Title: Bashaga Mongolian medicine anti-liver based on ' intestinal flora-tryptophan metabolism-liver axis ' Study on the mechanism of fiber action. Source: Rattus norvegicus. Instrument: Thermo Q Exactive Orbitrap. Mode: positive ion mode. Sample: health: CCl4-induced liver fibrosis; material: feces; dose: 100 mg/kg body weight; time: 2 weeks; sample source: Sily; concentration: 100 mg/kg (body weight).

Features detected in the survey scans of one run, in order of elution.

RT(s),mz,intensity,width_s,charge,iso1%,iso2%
514,453.336,9.2e5,11,-,-,-
514,353.177,8.3e5,9,-,-,-
514,439.320,7.7e5,15,-,-,-
514,197.154,7.5e5,9,-,-,-
514,165.127,7.1e5,9,-,-,-
514,211.169,6.8e5,9,-,-,-
514,167.143,6.0e5,9,-,-,-
514,111.117,5.8e5,9,-,-,-
514,469.330,5.7e5,20,1,30,-
514,394.204,5.6e5,9,-,-,-
514,394.181,5.5e5,9,-,-,-
514,185.154,5.4e5,9,-,-,-
514,151.112,5.2e5,15,-,-,-
514,225.185,4.9e5,9,-,-,-
514,181.159,4.8e5,11,-,-,-
514,183.138,4.8e5,9,-,-,-
514,398.199,4.7e5,9,-,-,-
514,435.326,4.5e5,11,-,-,-
514,221.226,4.3e5,11,-,-,-
514,199.169,4.1e5,9,-,-,-
514,169.122,3.6e5,13,-,-,-
514,171.138,3.5e5,20,-,-,-
514,125.133,3.5e5,11,-,-,-
514,717.396,3.4e5,28,-,-,-
514,153.127,3.2e5,9,-,-,-
514,165.164,3.2e5,35,-,-,-
514,157.122,3.0e5,17,-,-,-
514,139.112,2.9e5,15,-,-,-
514,137.096,2.8e5,11,-,-,-
514,195.138,2.6e5,17,-,-,-
514,475.341,2.6e5,39,-,-,-
514,155.107,2.2e5,17,-,-,-
514,125.096,2.1e5,33,-,-,-
514,111.081,1.7e5,20,-,-,-
516,603.425,3.9e5,9,-,-,-
516,314.287,3.0e5,15,-,-,-
516,527.371,2.9e5,11,-,-,-
516,453.356,2.1e5,26,-,-,-
516,443.316,1.9e5,26,-,-,-
519,311.258,7.4e5,15,1,19,-
519,511.303,4.2e5,33,1,33,-
519,485.325,3.4e5,17,-,-,-
519,367.263,2.1e5,11,-,-,-
519,130.154,2.0e5,96,-,-,-
521,265.252,1.4e6,20,-,-,-
521,391.321,1.2e6,9,-,-,-
521,301.273,8.5e5,6,-,-,-
521,394.331,8.4e5,9,-,-,-
521,283.263,7.3e5,9,-,-,-
521,434.324,4.8e5,11,-,-,-
521,475.282,4.2e5,24,-,-,-
521,601.333,3.4e5,20,-,-,-
521,375.289,3.0e5,15,-,-,-
521,533.285,2.9e5,28,-,-,-
521,431.314,2.5e5,31,-,-,-
521,461.362,2.2e5,35,-,-,-
521,395.367,2.1e5,30,-,-,-
521,100.013,1.6e5,31,-,-,-
521,718.397,1.6e5,20,-,-,-
523,484.342,1.5e6,9,-,-,-
523,313.273,1.0e6,11,-,-,-
523,247.242,8.6e5,13,-,-,-
523,357.311,5.7e5,9,-,-,-
523,225.091,4.8e5,9,-,-,-
523,526.364,4.5e5,9,-,-,-
523,133.530,1.7e5,41,-,-,-
525,497.335,1.3e6,9,-,-,-
525,515.319,1.1e6,11,-,-,-
525,379.293,1.1e6,11,-,-,-
525,245.190,9.8e5,9,-,-,-
525,649.464,9.4e5,11,1,41,-
525,371.294,9.2e5,11,-,-,-
525,498.363,8.8e5,13,-,-,-
525,349.155,8.4e5,9,-,-,-
525,313.252,7.5e5,9,-,-,-
525,217.195,7.4e5,11,-,-,-
525,339.289,6.9e5,24,-,-,-
525,215.179,6.3e5,11,-,-,-
525,259.206,6.2e5,11,-,-,-
525,493.292,6.2e5,26,1,26,-
525,503.335,6.2e5,11,-,-,-
525,514.355,6.0e5,7,-,-,-
525,331.263,5.9e5,9,-,-,-
525,475.354,5.5e5,9,-,-,-
525,327.268,5.2e5,9,-,-,-
525,233.190,4.7e5,11,-,-,-
525,548.367,4.2e5,13,-,-,-
525,263.200,3.0e5,13,-,-,-
525,209.096,2.9e5,20,-,-,-
525,501.319,2.9e5,39,-,-,-
525,231.174,2.8e5,9,-,-,-
525,857.558,2.1e5,70,-,-,-
525,257.226,2.1e5,17,-,-,-
525,605.310,2.0e5,9,-,-,-
525,253.216,1.8e5,15,-,-,-
525,558.384,1.8e5,22,-,-,-
525,397.383,1.7e5,78,-,-,-
527,312.687,1.1e6,9,-,-,-
527,219.174,8.6e5,11,-,-,-
527,146.060,6.6e5,13,-,-,-
